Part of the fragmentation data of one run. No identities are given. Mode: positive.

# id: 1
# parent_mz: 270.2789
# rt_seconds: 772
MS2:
[119.9281, 9]
[120.1113, 4]
[133.0952, 9]
[135.0007, 5]
[141.0752, 7]
[145.1032, 7]
[151.9401, 5]
[161.1348, 7]
[172.1185, 7]
[184.8958, 6]
[200.0006, 6]
[213.1542, 8]
[217.0567, 8]
[225.1770, 6]
[229.2208, 7]
[249.2530, 7]
[254.2390, 8]
[270.2766, 100]
//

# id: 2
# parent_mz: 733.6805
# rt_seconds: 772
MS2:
[125.0023, 14]
[158.9720, 10]
[165.1691, 9]
[184.0735, 56]
[185.0784, 11]
[216.9219, 9]
[308.2996, 12]
[378.2920, 16]
[378.3329, 100]
[379.3368, 16]
[589.5475, 17]
[590.5609, 12]
[591.5660, 24]
[689.0257, 9]
[700.4719, 9]
[730.4764, 19]
[730.5997, 10]
[731.6042, 16]
//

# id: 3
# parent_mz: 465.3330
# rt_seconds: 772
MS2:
[135.1187, 15]
[150.1326, 12]
[167.9920, 12]
[200.9502, 23]
[213.8958, 12]
[226.9695, 12]
[231.1412, 16]
[242.2923, 11]
[270.9885, 14]
[282.9580, 17]
[344.3107, 12]
[378.3363, 12]
[388.7674, 12]
[407.8192, 16]
[426.3769, 13]
[444.7974, 13]
[463.3249, 12]
[465.3311, 100]
//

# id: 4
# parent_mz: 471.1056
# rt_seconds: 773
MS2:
[116.0535, 36]
[118.0482, 8]
[128.1392, 8]
[153.0141, 8]
[172.1137, 33]
[173.1159, 8]
[196.1159, 9]
[200.9579, 14]
[246.1865, 10]
[247.1367, 7]
[265.9587, 9]
[268.0187, 8]
[288.0460, 9]
[364.2944, 7]
[453.3463, 8]
[468.3678, 7]
[469.3518, 10]
[471.1039, 100]
//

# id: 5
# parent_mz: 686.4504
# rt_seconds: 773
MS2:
[122.0934, 12]
[129.9841, 13]
[135.9970, 11]
[149.1248, 14]
[150.1270, 24]
[158.9620, 14]
[177.1126, 15]
[240.2707, 13]
[286.3057, 13]
[299.1971, 12]
[302.1996, 11]
[378.3300, 12]
[417.1076, 11]
[549.5198, 22]
[549.9724, 11]
[619.5301, 16]
[683.9627, 12]
[686.4518, 100]
//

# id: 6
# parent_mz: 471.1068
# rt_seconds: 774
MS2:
[90.9778, 6]
[99.0421, 6]
[116.0534, 15]
[128.1415, 10]
[163.1598, 7]
[172.1147, 33]
[173.1199, 5]
[174.1061, 6]
[226.9547, 6]
[227.0791, 10]
[265.9636, 5]
[286.0365, 9]
[336.9214, 6]
[431.1626, 40]
[432.1599, 14]
[468.5215, 5]
[468.6954, 8]
[471.1030, 100]
//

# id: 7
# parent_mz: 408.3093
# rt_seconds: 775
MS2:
[116.0519, 16]
[117.0588, 2]
[118.0478, 1]
[128.1425, 1]
[130.0673, 2]
[172.1152, 100]
[173.1188, 11]
[174.1103, 2]
[184.0750, 2]
[204.0874, 29]
[205.0893, 4]
[206.0833, 2]
[264.2678, 1]
[408.3074, 1]
//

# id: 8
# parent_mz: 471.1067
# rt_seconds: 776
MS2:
[116.0530, 22]
[117.0564, 22]
[135.0025, 13]
[170.9946, 15]
[172.1190, 51]
[173.1301, 16]
[204.0824, 14]
[227.0787, 23]
[268.9514, 14]
[281.2202, 15]
[392.3477, 13]
[428.3367, 13]
[431.1700, 100]
[432.1754, 29]
[433.1638, 22]
[453.2672, 13]
[468.5456, 14]
[471.1090, 71]
//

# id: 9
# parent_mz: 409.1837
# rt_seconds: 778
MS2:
[116.0534, 19]
[118.0691, 6]
[128.1441, 10]
[133.0992, 7]
[172.1158, 100]
[173.1172, 11]
[184.0736, 37]
[204.0884, 31]
[205.0947, 15]
[206.0832, 9]
[264.2666, 12]
[337.2903, 6]
[349.3484, 6]
[356.8165, 6]
[369.2861, 17]
[371.8283, 6]
[398.8275, 6]
[399.8413, 6]
//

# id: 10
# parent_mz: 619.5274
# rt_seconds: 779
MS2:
[164.1451, 12]
[173.1201, 12]
[186.9638, 13]
[289.9441, 15]
[309.9658, 12]
[324.2564, 17]
[329.9543, 12]
[331.9491, 14]
[351.9525, 13]
[393.9697, 16]
[455.9896, 14]
[475.9977, 23]
[477.9944, 27]
[478.9930, 13]
[540.0074, 54]
[558.0215, 23]
[617.5121, 13]
[619.5250, 100]
//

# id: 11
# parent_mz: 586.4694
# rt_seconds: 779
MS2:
[150.1248, 11]
[158.9621, 6]
[172.1186, 7]
[173.0756, 7]
[175.1291, 7]
[195.1611, 7]
[210.1143, 7]
[284.2933, 100]
[285.2939, 18]
[419.2155, 10]
[420.2205, 6]
[448.9333, 6]
[469.8336, 6]
[517.4154, 7]
[584.2897, 7]
[584.5181, 6]
[584.6245, 9]
[586.4677, 79]
//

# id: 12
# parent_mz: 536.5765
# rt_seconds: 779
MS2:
[144.1412, 6]
[182.1593, 7]
[204.0885, 6]
[227.9482, 6]
[265.9636, 6]
[270.3011, 6]
[282.2774, 6]
[283.2788, 6]
[284.2909, 24]
[285.2967, 7]
[318.1748, 6]
[336.9259, 6]
[451.3275, 8]
[493.2669, 6]
[497.3662, 10]
[534.3470, 8]
[534.4990, 10]
[536.5746, 100]
//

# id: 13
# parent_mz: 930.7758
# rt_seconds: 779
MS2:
[116.0487, 7]
[172.1162, 6]
[174.1056, 5]
[226.9487, 7]
[286.9999, 6]
[337.9299, 5]
[409.1825, 11]
[517.0792, 8]
[522.2070, 6]
[522.5956, 100]
[523.5972, 33]
[524.5974, 7]
[666.4864, 7]
[667.5128, 6]
[698.8352, 6]
[726.5495, 6]
[791.7864, 6]
[793.5323, 6]
//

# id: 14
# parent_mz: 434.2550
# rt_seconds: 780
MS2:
[109.0121, 5]
[138.0191, 6]
[155.0247, 5]
[167.9936, 65]
[168.9970, 8]
[169.9845, 10]
[170.9900, 6]
[179.9875, 6]
[184.0688, 5]
[192.1314, 5]
[226.9501, 6]
[234.1897, 6]
[249.2091, 6]
[250.2125, 6]
[278.2055, 18]
[294.2047, 15]
[305.9095, 5]
[434.2537, 100]
//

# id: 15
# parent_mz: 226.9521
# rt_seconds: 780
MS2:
[90.9778, 78]
[97.1008, 100]
[128.1415, 65]
[142.0154, 61]
[151.1538, 51]
[158.9647, 65]
[182.8907, 62]
[184.2080, 62]
[209.1606, 49]
[225.1833, 60]
//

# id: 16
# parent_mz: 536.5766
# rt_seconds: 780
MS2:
[134.9963, 5]
[142.1625, 5]
[150.1328, 5]
[182.8934, 7]
[216.9251, 6]
[243.0677, 5]
[247.2464, 5]
[284.2994, 11]
[285.3018, 5]
[311.2971, 5]
[320.8644, 5]
[400.8086, 5]
[469.3593, 5]
[471.1045, 5]
[497.3908, 6]
[518.5570, 5]
[521.5760, 5]
[536.5745, 100]
//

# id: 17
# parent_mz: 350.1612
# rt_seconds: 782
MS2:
[124.9980, 16]
[135.0009, 15]
[151.0560, 13]
[167.9935, 51]
[168.9997, 13]
[169.9884, 31]
[170.9926, 11]
[184.0712, 28]
[196.8693, 14]
[226.9428, 16]
[244.0554, 12]
[264.2728, 23]
[265.2731, 21]
[278.8722, 10]
[333.1580, 13]
[343.7906, 18]
[348.3556, 14]
[350.1633, 100]
//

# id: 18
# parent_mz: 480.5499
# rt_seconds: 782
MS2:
[132.9874, 11]
[164.0865, 9]
[169.0023, 11]
[226.2157, 27]
[231.9379, 9]
[243.2012, 10]
[244.2265, 10]
[259.1145, 9]
[273.2541, 9]
[282.2776, 10]
[311.1708, 10]
[371.8202, 9]
[440.3599, 9]
[443.3385, 9]
[477.3808, 12]
[478.3400, 51]
[478.4411, 19]
[480.5501, 100]
//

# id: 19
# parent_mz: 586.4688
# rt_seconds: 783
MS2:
[102.0881, 7]
[150.1256, 2]
[162.9031, 3]
[207.1563, 3]
[237.1006, 3]
[240.2614, 5]
[273.0631, 3]
[284.2938, 100]
[285.2258, 2]
[285.2974, 22]
[321.2708, 3]
[396.2909, 2]
[503.0926, 3]
[569.4530, 3]
[570.4553, 3]
[584.3666, 7]
[584.8676, 3]
[586.4667, 94]
//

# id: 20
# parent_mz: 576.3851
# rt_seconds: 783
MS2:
[136.1124, 9]
[150.1268, 11]
[221.1546, 7]
[226.1767, 12]
[244.1921, 11]
[254.2455, 7]
[256.2626, 16]
[290.2627, 8]
[336.3265, 11]
[380.2796, 7]
[510.2603, 7]
[533.2893, 7]
[537.2987, 11]
[573.1657, 7]
[573.4522, 14]
[574.4525, 20]
[574.5373, 10]
[576.3837, 100]
//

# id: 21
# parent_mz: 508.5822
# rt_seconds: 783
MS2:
[117.0599, 8]
[118.0474, 15]
[172.1158, 100]
[173.1173, 31]
[174.1098, 42]
[175.1113, 13]
[254.2455, 8]
[256.3028, 14]
[324.9376, 8]
[396.8854, 8]
[443.1318, 16]
[465.3749, 9]
[505.4488, 9]
[506.0769, 29]
[506.4697, 9]
[506.5903, 11]
[507.0707, 17]
[508.5802, 81]
//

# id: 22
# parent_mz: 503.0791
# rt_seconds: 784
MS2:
[116.0527, 26]
[117.0565, 2]
[118.0460, 2]
[171.9750, 1]
[172.0841, 1]
[172.1148, 100]
[173.0860, 1]
[173.1164, 11]
[174.1131, 2]
[388.8603, 1]
[439.1270, 2]
[441.1290, 1]
[459.3163, 3]
[460.3185, 1]
[461.3358, 2]
[463.3191, 1]
[501.3428, 3]
[503.0754, 13]
//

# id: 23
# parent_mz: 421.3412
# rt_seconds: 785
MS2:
[115.0877, 14]
[116.0865, 6]
[131.0870, 5]
[140.9844, 5]
[170.9900, 5]
[175.1107, 5]
[191.1066, 5]
[195.1056, 5]
[197.1319, 5]
[202.9925, 5]
[216.9233, 10]
[226.9478, 5]
[247.2308, 6]
[287.9584, 5]
[383.2819, 5]
[388.2657, 5]
[419.3017, 6]
[421.3383, 100]
//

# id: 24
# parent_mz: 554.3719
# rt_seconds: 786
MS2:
[151.1353, 12]
[158.9672, 13]
[184.8933, 12]
[216.9195, 11]
[253.2090, 11]
[265.9539, 11]
[273.1817, 12]
[332.1307, 11]
[352.8940, 21]
[353.8948, 11]
[489.3762, 14]
[517.7189, 12]
[551.6293, 16]
[552.3580, 19]
[552.4667, 11]
[552.5424, 32]
[552.5748, 28]
[554.3685, 100]
//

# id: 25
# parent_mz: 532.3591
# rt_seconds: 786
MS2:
[219.9193, 6]
[258.9415, 6]
[292.9341, 6]
[337.9483, 6]
[372.2885, 6]
[393.7201, 6]
[459.9258, 6]
[465.2228, 9]
[471.3534, 7]
[487.3311, 9]
[496.7164, 7]
[517.3477, 7]
[529.3755, 6]
[529.8810, 6]
[530.3605, 6]
[530.4728, 9]
[530.5368, 6]
[532.3582, 100]
//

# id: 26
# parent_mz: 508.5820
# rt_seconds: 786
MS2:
[116.0548, 7]
[172.1155, 41]
[173.1211, 7]
[174.1103, 9]
[181.0972, 7]
[204.0857, 7]
[242.2895, 7]
[254.1473, 8]
[256.2998, 10]
[285.3335, 7]
[329.2318, 7]
[441.1328, 8]
[465.3271, 11]
[492.3437, 7]
[506.3658, 10]
[506.4624, 8]
[507.0717, 17]
[508.5799, 100]
//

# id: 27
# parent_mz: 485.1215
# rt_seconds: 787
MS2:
[116.0533, 10]
[117.0557, 16]
[124.0829, 10]
[172.1151, 26]
[186.1303, 25]
[226.9516, 16]
[233.1550, 10]
[271.2478, 10]
[298.1277, 11]
[439.3582, 12]
[440.3391, 10]
[441.2751, 10]
[443.3176, 11]
[445.3451, 17]
[455.8079, 10]
[482.4605, 11]
[483.3674, 34]
[485.1220, 100]
//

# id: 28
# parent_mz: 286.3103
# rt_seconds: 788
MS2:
[135.0125, 9]
[162.0685, 8]
[217.0954, 6]
[217.1185, 8]
[242.1532, 8]
[268.2698, 7]
[268.3051, 9]
[269.2551, 13]
[286.3089, 100]
//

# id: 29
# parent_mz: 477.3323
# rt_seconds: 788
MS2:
[134.9975, 11]
[172.1160, 19]
[184.8905, 12]
[216.9156, 14]
[219.1025, 11]
[270.9771, 12]
[309.2043, 13]
[330.3304, 12]
[338.9734, 15]
[411.1986, 13]
[418.2914, 13]
[436.3221, 11]
[437.2935, 20]
[439.2956, 12]
[475.1088, 13]
[475.3236, 76]
[475.3816, 24]
[477.3348, 100]
//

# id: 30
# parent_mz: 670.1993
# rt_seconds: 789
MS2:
[116.0546, 20]
[136.1154, 15]
[150.1275, 32]
[172.1171, 35]
[218.9806, 14]
[256.2583, 14]
[262.1507, 13]
[270.1539, 13]
[281.0375, 15]
[294.9438, 18]
[432.1230, 23]
[464.1074, 16]
[466.1115, 100]
[467.1095, 46]
[468.1037, 52]
[668.2059, 14]
[668.6024, 16]
[670.1978, 29]
//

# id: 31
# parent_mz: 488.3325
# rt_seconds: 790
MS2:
[128.9538, 8]
[163.0556, 11]
[169.1031, 8]
[172.1160, 11]
[185.1314, 9]
[188.1030, 11]
[216.9259, 20]
[329.1775, 8]
[374.9003, 9]
[382.3472, 11]
[421.9218, 10]
[427.3352, 10]
[444.1096, 10]
[447.3492, 11]
[449.3814, 8]
[485.3625, 16]
[485.4918, 9]
[488.3357, 100]
//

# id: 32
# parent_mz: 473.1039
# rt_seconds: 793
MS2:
[116.0512, 20]
[118.0459, 11]
[128.1413, 12]
[150.1301, 10]
[172.1148, 22]
[173.1252, 10]
[174.1150, 18]
[200.9520, 20]
[263.1761, 11]
[270.9734, 20]
[305.2342, 13]
[310.2967, 11]
[356.8644, 13]
[438.2902, 10]
[471.1037, 90]
[471.3339, 23]
[471.3743, 25]
[473.1017, 100]
//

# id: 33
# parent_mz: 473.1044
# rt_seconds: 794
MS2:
[116.0517, 20]
[132.0275, 19]
[132.1007, 15]
[172.1143, 26]
[173.1126, 22]
[200.9536, 15]
[249.0647, 29]
[270.9732, 28]
[361.1921, 21]
[403.3027, 14]
[413.2625, 17]
[417.2596, 17]
[424.0135, 14]
[470.3773, 16]
[471.1066, 100]
[471.3274, 23]
[471.5046, 14]
[473.1019, 72]
//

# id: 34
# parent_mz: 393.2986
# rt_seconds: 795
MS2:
[149.0231, 21]
[150.0263, 5]
[150.0450, 1]
[151.1098, 1]
[159.1128, 1]
[167.0362, 5]
[200.0402, 1]
[206.8987, 1]
[217.1039, 1]
[229.0343, 1]
[256.9725, 1]
[281.1770, 1]
[331.1703, 1]
[367.3361, 1]
[391.3139, 2]
[391.4173, 1]
[391.4815, 1]
[393.2976, 100]
//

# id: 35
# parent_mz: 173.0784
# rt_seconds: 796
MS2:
[135.1073, 10]
[160.1009, 7]
[173.0783, 100]
//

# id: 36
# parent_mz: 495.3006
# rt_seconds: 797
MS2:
[158.9640, 9]
[226.9496, 10]
[242.2850, 11]
[243.2848, 4]
[256.2964, 5]
[270.3118, 8]
[294.9470, 4]
[310.3065, 7]
[311.3074, 4]
[326.1800, 4]
[328.3149, 6]
[352.0536, 5]
[360.3230, 10]
[361.3185, 4]
[427.2939, 4]
[451.4076, 4]
[453.4159, 7]
[495.2996, 100]
//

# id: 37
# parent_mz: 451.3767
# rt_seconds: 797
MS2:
[111.9195, 1]
[238.2512, 1]
[282.2781, 100]
[282.7639, 1]
[283.2806, 23]
[284.2846, 3]
[310.3094, 8]
[311.3109, 2]
[328.3188, 4]
[380.9512, 1]
[449.2638, 14]
[449.3302, 1]
[451.3767, 8]
//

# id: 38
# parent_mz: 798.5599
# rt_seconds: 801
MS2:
[116.0565, 5]
[136.1120, 100]
[137.1121, 5]
[184.0724, 13]
[217.1036, 30]
[218.1079, 13]
[226.9456, 9]
[247.0241, 5]
[290.1474, 5]
[333.9574, 6]
[420.9861, 5]
[524.8434, 5]
[592.8529, 6]
[599.3253, 5]
[601.3560, 5]
[795.6561, 7]
[796.5358, 7]
[796.5985, 6]
//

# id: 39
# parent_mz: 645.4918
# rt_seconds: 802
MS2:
[150.1308, 14]
[173.0741, 5]
[175.1151, 5]
[217.1128, 5]
[247.9385, 5]
[270.9704, 5]
[296.2646, 5]
[306.8989, 4]
[310.9215, 5]
[322.2241, 5]
[336.9319, 4]
[340.3651, 7]
[367.2296, 8]
[451.2092, 6]
[531.3243, 5]
[560.4301, 7]
[643.3395, 7]
[645.4893, 100]
//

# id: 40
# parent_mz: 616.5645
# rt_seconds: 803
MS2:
[150.1293, 33]
[222.1147, 11]
[287.2380, 13]
[310.3112, 15]
[334.2959, 12]
[381.1185, 13]
[405.1867, 12]
[405.3196, 12]
[408.2578, 13]
[475.4324, 12]
[477.4263, 16]
[480.2222, 14]
[560.5049, 20]
[575.4744, 12]
[583.5761, 13]
[598.8529, 12]
[613.4547, 21]
[616.5636, 100]
//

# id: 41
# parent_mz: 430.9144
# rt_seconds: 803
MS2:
[128.1505, 9]
[158.9639, 21]
[162.0356, 10]
[172.1122, 10]
[173.1149, 9]
[205.0905, 10]
[219.1349, 12]
[226.9513, 100]
[256.0672, 12]
[259.1337, 10]
[294.9301, 14]
[356.3387, 11]
[360.3246, 14]
[362.9284, 11]
[428.2863, 11]
[428.3372, 9]
[428.3893, 13]
[429.3117, 11]
//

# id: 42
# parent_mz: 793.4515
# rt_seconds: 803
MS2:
[150.1280, 11]
[176.9882, 7]
[184.0688, 10]
[217.1041, 100]
[218.1084, 14]
[219.1101, 9]
[270.9822, 9]
[389.2094, 8]
[390.2117, 7]
[404.3545, 7]
[407.2104, 12]
[472.1061, 11]
[473.1010, 9]
[477.3089, 7]
[599.3289, 10]
[789.7216, 8]
[791.4758, 8]
[791.5914, 8]
//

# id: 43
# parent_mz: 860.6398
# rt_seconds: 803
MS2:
[150.1285, 40]
[175.1140, 29]
[191.1066, 24]
[193.1172, 35]
[283.1681, 28]
[296.1706, 24]
[321.2245, 21]
[337.2149, 100]
[338.2199, 40]
[339.2331, 70]
[340.2366, 24]
[349.2167, 53]
[351.2269, 28]
[353.2170, 44]
[354.2171, 26]
[355.2228, 26]
[383.2241, 39]
[474.2791, 21]
//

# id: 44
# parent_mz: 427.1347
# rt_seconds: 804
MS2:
[116.0506, 14]
[117.0556, 15]
[128.1432, 100]
[137.1344, 14]
[139.9053, 15]
[158.9671, 19]
[168.0283, 15]
[172.1149, 23]
[184.8824, 14]
[204.0845, 20]
[205.0022, 17]
[208.0711, 26]
[226.9545, 16]
[269.0103, 16]
[299.9998, 15]
[378.8954, 14]
[394.1535, 20]
[396.1549, 14]
//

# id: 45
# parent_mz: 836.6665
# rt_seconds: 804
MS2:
[146.9821, 12]
[150.1498, 7]
[173.0779, 100]
[174.0781, 11]
[175.0908, 7]
[184.0720, 10]
[200.9476, 9]
[226.9503, 35]
[262.1281, 9]
[300.9037, 7]
[471.1100, 11]
[472.1016, 8]
[473.1012, 10]
[566.8854, 7]
[652.5959, 22]
[653.6042, 12]
[833.6530, 8]
[836.6664, 63]
//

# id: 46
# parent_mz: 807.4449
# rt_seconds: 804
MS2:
[150.1277, 100]
[176.1076, 8]
[184.0702, 20]
[213.0934, 8]
[215.1055, 17]
[216.1146, 8]
[217.1074, 17]
[226.9557, 13]
[389.2111, 16]
[405.1965, 10]
[405.3546, 16]
[407.2174, 18]
[408.2414, 9]
[425.2307, 12]
[599.3378, 8]
[674.2386, 9]
[804.5820, 9]
[807.4437, 26]
//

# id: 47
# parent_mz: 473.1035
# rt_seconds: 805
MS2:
[116.0522, 21]
[117.0513, 8]
[135.0017, 7]
[172.1140, 45]
[200.9568, 22]
[210.0740, 8]
[211.9966, 8]
[226.9607, 8]
[240.2584, 8]
[270.9791, 9]
[286.0344, 7]
[336.9248, 8]
[395.1745, 8]
[435.3357, 8]
[470.3824, 12]
[471.1047, 82]
[471.3253, 12]
[473.1019, 100]
//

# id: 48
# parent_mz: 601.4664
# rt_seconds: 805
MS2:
[136.1131, 11]
[150.1274, 16]
[151.1324, 7]
[200.9498, 7]
[216.1080, 7]
[338.2263, 8]
[362.9191, 8]
[389.2032, 24]
[390.2071, 10]
[394.9016, 8]
[463.8864, 7]
[465.3536, 7]
[491.2975, 7]
[597.6213, 8]
[598.5279, 12]
[599.3348, 12]
[599.4918, 12]
[601.4646, 100]
//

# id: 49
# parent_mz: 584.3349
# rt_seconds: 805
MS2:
[95.0875, 13]
[124.0917, 15]
[150.1275, 34]
[226.9487, 16]
[282.2760, 62]
[283.2836, 25]
[284.2938, 40]
[285.2950, 16]
[300.2853, 38]
[301.2995, 16]
[395.2209, 13]
[441.3124, 13]
[459.1620, 12]
[529.3913, 12]
[538.5196, 100]
[539.5155, 16]
[582.5033, 16]
[584.3342, 67]
//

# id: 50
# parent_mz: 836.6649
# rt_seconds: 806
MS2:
[135.0032, 16]
[146.9796, 13]
[150.1299, 15]
[151.1323, 11]
[158.9626, 15]
[173.0783, 100]
[174.0808, 13]
[184.0695, 14]
[226.9505, 47]
[310.3181, 10]
[471.1165, 12]
[652.5886, 40]
[653.6031, 21]
[656.5899, 9]
[702.8685, 10]
[779.6063, 10]
[832.5706, 9]
[836.6628, 54]
//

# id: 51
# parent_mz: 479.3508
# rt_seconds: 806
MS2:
[135.1165, 17]
[182.8907, 14]
[195.0889, 19]
[228.2337, 14]
[243.9341, 15]
[253.8776, 15]
[256.2622, 34]
[257.2612, 16]
[257.3044, 15]
[415.3010, 17]
[436.3512, 16]
[439.2866, 17]
[476.2268, 16]
[476.4309, 21]
[477.3290, 100]
[477.4132, 16]
[477.4473, 22]
[479.3467, 81]
//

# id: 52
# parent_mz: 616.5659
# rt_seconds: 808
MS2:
[108.0769, 4]
[130.1566, 5]
[150.1264, 9]
[161.1349, 5]
[217.1067, 6]
[226.9521, 5]
[284.0237, 6]
[312.3160, 4]
[354.9048, 4]
[410.8496, 4]
[499.3809, 6]
[572.4511, 5]
[602.3056, 4]
[613.2913, 5]
[614.3784, 5]
[614.4663, 5]
[614.5649, 6]
[616.5643, 100]
//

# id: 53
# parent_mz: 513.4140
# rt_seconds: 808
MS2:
[146.0253, 4]
[148.9353, 4]
[184.1282, 6]
[191.1284, 4]
[274.1626, 5]
[283.2583, 5]
[311.9337, 4]
[312.0206, 4]
[312.3160, 4]
[331.6663, 4]
[466.4960, 6]
[468.2515, 4]
[471.1042, 5]
[510.5841, 12]
[511.2689, 4]
[511.3207, 7]
[511.5128, 10]
[513.4114, 100]
//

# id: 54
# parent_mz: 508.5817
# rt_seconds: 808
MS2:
[116.0500, 4]
[135.1072, 3]
[142.0651, 3]
[149.1321, 4]
[173.0755, 4]
[226.9474, 3]
[256.3028, 6]
[257.3138, 4]
[268.2936, 3]
[284.2973, 4]
[302.9161, 4]
[349.3552, 4]
[442.2910, 4]
[469.3599, 4]
[493.5673, 4]
[506.0027, 5]
[506.4685, 4]
[508.5806, 100]
//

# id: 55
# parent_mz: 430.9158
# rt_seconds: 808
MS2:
[158.9674, 38]
[165.0796, 11]
[167.9946, 9]
[183.1248, 10]
[184.8850, 10]
[187.1134, 9]
[226.9506, 100]
[265.1980, 8]
[279.2909, 10]
[290.0999, 12]
[293.1417, 10]
[322.1631, 10]
[365.3055, 11]
[393.3092, 8]
[428.2777, 11]
[429.3248, 23]
[429.3673, 9]
[429.4152, 16]
//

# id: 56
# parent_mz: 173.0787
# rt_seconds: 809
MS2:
[135.1023, 11]
[144.0791, 5]
[145.0770, 6]
[159.1009, 4]
[160.0947, 4]
[173.0777, 100]
//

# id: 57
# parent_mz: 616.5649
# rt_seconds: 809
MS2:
[134.0959, 4]
[136.1084, 4]
[150.1265, 16]
[158.9596, 4]
[299.1386, 5]
[310.3123, 8]
[443.3340, 4]
[481.3435, 5]
[520.8071, 4]
[525.8882, 4]
[572.5132, 5]
[579.4533, 4]
[600.8756, 4]
[613.4695, 6]
[613.5522, 5]
[614.4562, 9]
[614.5538, 7]
[616.5607, 100]
//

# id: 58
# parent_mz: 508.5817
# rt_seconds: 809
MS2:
[136.1131, 4]
[140.9713, 3]
[187.0999, 3]
[197.0033, 3]
[217.2006, 3]
[256.2600, 5]
[285.3031, 4]
[298.3056, 3]
[422.4780, 4]
[441.2998, 4]
[464.3560, 3]
[503.0704, 3]
[505.4669, 4]
[506.3509, 3]
[506.3864, 3]
[506.4736, 4]
[506.5333, 4]
[508.5810, 100]
//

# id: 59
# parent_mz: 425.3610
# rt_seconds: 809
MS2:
[133.0975, 8]
[149.1297, 7]
[173.1358, 7]
[187.1434, 7]
[210.1316, 5]
[219.9310, 8]
[237.1620, 5]
[257.2213, 5]
[276.0873, 5]
[281.2167, 5]
[327.2665, 7]
[355.1449, 5]
[366.1506, 5]
[379.8102, 5]
[385.1698, 7]
[408.3833, 6]
[423.2801, 6]
[425.3581, 100]
//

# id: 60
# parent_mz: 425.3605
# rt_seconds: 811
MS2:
[135.0032, 13]
[140.1455, 13]
[158.9671, 16]
[159.1227, 12]
[172.1135, 14]
[216.9543, 13]
[240.2614, 10]
[253.1899, 12]
[268.2958, 13]
[288.0350, 11]
[289.1787, 11]
[297.2278, 12]
[299.2763, 11]
[382.1520, 13]
[404.9629, 11]
[409.3723, 11]
[423.4246, 11]
[425.3607, 100]
//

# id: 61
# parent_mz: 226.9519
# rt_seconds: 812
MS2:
[95.0855, 45]
[111.1125, 43]
[113.1271, 54]
[134.1028, 54]
[145.9572, 100]
[149.1297, 54]
[158.9671, 42]
[167.1445, 46]
[167.1791, 52]
[169.1005, 44]
[180.1369, 63]
[183.0898, 31]
[184.1038, 53]
[184.2091, 49]
[185.0962, 54]
[186.1075, 46]
[225.1353, 47]
//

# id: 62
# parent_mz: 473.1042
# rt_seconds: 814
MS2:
[116.0529, 10]
[117.0578, 5]
[128.1419, 7]
[135.0004, 5]
[147.1145, 4]
[172.1151, 39]
[174.1102, 6]
[200.9487, 10]
[268.0373, 5]
[270.9734, 10]
[336.9238, 8]
[360.4341, 5]
[431.3368, 4]
[432.3321, 4]
[470.4636, 5]
[471.1043, 100]
[471.3247, 6]
[473.1016, 81]
//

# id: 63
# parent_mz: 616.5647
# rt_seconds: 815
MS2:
[136.1107, 2]
[150.1273, 5]
[173.0809, 4]
[203.1825, 2]
[216.1665, 2]
[236.1730, 2]
[265.0393, 2]
[304.1853, 2]
[310.3080, 3]
[329.2317, 2]
[332.2829, 2]
[343.2408, 2]
[549.4127, 2]
[568.5392, 2]
[579.4821, 2]
[613.4802, 2]
[614.4882, 4]
[616.5624, 100]
//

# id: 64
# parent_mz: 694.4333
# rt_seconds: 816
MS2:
[136.1131, 11]
[151.1293, 12]
[200.9531, 16]
[246.0961, 11]
[259.1176, 13]
[399.1367, 11]
[404.9092, 12]
[406.1693, 12]
[424.1382, 100]
[425.1376, 16]
[426.1465, 13]
[429.3000, 11]
[489.3276, 11]
[552.5426, 11]
[645.0889, 12]
[691.4517, 25]
[692.6234, 11]
[694.4293, 50]
//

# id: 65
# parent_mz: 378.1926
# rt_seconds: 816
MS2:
[95.0835, 5]
[107.9694, 3]
[120.0852, 4]
[124.0218, 3]
[135.0139, 5]
[150.1278, 3]
[166.9844, 9]
[167.9922, 59]
[168.9943, 8]
[169.9889, 7]
[174.9369, 3]
[180.9897, 3]
[187.1080, 3]
[264.9000, 3]
[278.1579, 3]
[310.8406, 3]
[376.3546, 3]
[378.1911, 100]
//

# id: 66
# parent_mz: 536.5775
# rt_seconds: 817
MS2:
[135.1072, 14]
[150.1269, 26]
[173.1148, 16]
[202.1200, 14]
[254.2804, 13]
[281.8912, 13]
[282.2807, 57]
[283.2803, 20]
[284.2933, 41]
[285.2973, 24]
[300.2888, 34]
[311.3074, 14]
[464.2592, 13]
[497.1996, 16]
[497.3772, 18]
[522.7937, 19]
[534.3893, 13]
[536.5742, 100]
//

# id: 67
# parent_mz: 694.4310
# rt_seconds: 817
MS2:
[97.0969, 10]
[114.0711, 10]
[135.0013, 14]
[150.1261, 18]
[173.0965, 10]
[218.9208, 16]
[226.9550, 14]
[338.3323, 10]
[424.1399, 100]
[426.1394, 15]
[426.3606, 10]
[587.5248, 10]
[690.7563, 14]
[691.4560, 13]
[691.5805, 11]
[692.5767, 16]
[692.5950, 10]
[694.4296, 38]
//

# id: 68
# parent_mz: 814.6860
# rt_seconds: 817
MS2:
[124.9993, 16]
[146.9817, 15]
[150.1257, 75]
[151.1301, 22]
[172.1212, 13]
[184.0730, 100]
[185.9881, 20]
[217.1076, 20]
[226.9497, 19]
[252.2691, 16]
[264.2673, 34]
[265.2713, 25]
[270.9757, 19]
[282.2728, 13]
[634.6154, 24]
[635.6188, 17]
[755.6614, 16]
[775.5737, 15]
//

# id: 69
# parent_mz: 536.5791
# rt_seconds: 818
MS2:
[129.9867, 13]
[150.1287, 29]
[213.9452, 14]
[265.9603, 13]
[282.2773, 61]
[283.2865, 13]
[283.3130, 12]
[284.2910, 29]
[285.3029, 22]
[300.2944, 18]
[301.2951, 17]
[470.8561, 14]
[497.3651, 14]
[533.3552, 13]
[533.4498, 14]
[533.5337, 21]
[534.4985, 40]
[536.5712, 100]
//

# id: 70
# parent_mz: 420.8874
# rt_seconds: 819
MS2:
[137.1342, 20]
[149.0241, 100]
[151.1488, 21]
[167.0338, 16]
[186.0776, 15]
[200.9446, 18]
[216.9203, 26]
[218.9184, 28]
[226.9505, 90]
[253.1739, 16]
[293.1757, 30]
[331.3257, 15]
[340.3486, 17]
[359.2032, 15]
[384.1899, 16]
[403.2903, 19]
[418.8571, 18]
[419.3410, 34]
//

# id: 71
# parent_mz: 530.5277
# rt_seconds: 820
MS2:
[97.1047, 7]
[135.0101, 7]
[150.1288, 11]
[158.9641, 10]
[161.0996, 8]
[197.9766, 7]
[200.9509, 10]
[226.9456, 9]
[328.9104, 6]
[362.3334, 10]
[443.3048, 7]
[461.3145, 7]
[464.3675, 7]
[495.2758, 7]
[528.4349, 8]
[528.5515, 8]
[528.5845, 6]
[530.5267, 100]
//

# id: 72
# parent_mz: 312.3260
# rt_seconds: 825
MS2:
[174.9343, 4]
[179.0462, 6]
[182.0466, 7]
[226.9492, 4]
[242.9188, 7]
[243.9372, 5]
[268.2894, 7]
[269.2943, 8]
[298.1379, 9]
[310.3116, 6]
[312.3239, 100]
//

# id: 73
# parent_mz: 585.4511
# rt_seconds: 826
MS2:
[135.1050, 16]
[141.0139, 15]
[150.1261, 45]
[151.1318, 14]
[167.9844, 14]
[226.9509, 15]
[238.1592, 14]
[243.9483, 15]
[297.3377, 13]
[301.2836, 15]
[319.1483, 14]
[331.9746, 15]
[342.2903, 18]
[514.9647, 17]
[582.5781, 14]
[583.3830, 14]
[583.4904, 62]
[585.4489, 100]
//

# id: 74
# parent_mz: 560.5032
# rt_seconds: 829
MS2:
[135.0010, 17]
[150.1275, 58]
[178.1364, 18]
[217.1066, 14]
[226.9485, 32]
[257.2275, 15]
[257.2626, 14]
[258.2628, 15]
[289.2361, 17]
[437.3658, 16]
[517.4467, 18]
[520.4480, 17]
[521.3705, 17]
[526.3717, 15]
[558.4438, 30]
[558.4766, 24]
[558.5550, 34]
[560.5079, 100]
//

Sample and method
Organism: Streptococcus mitis
Mass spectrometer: maXis
Material: biofilm extract
Dataset: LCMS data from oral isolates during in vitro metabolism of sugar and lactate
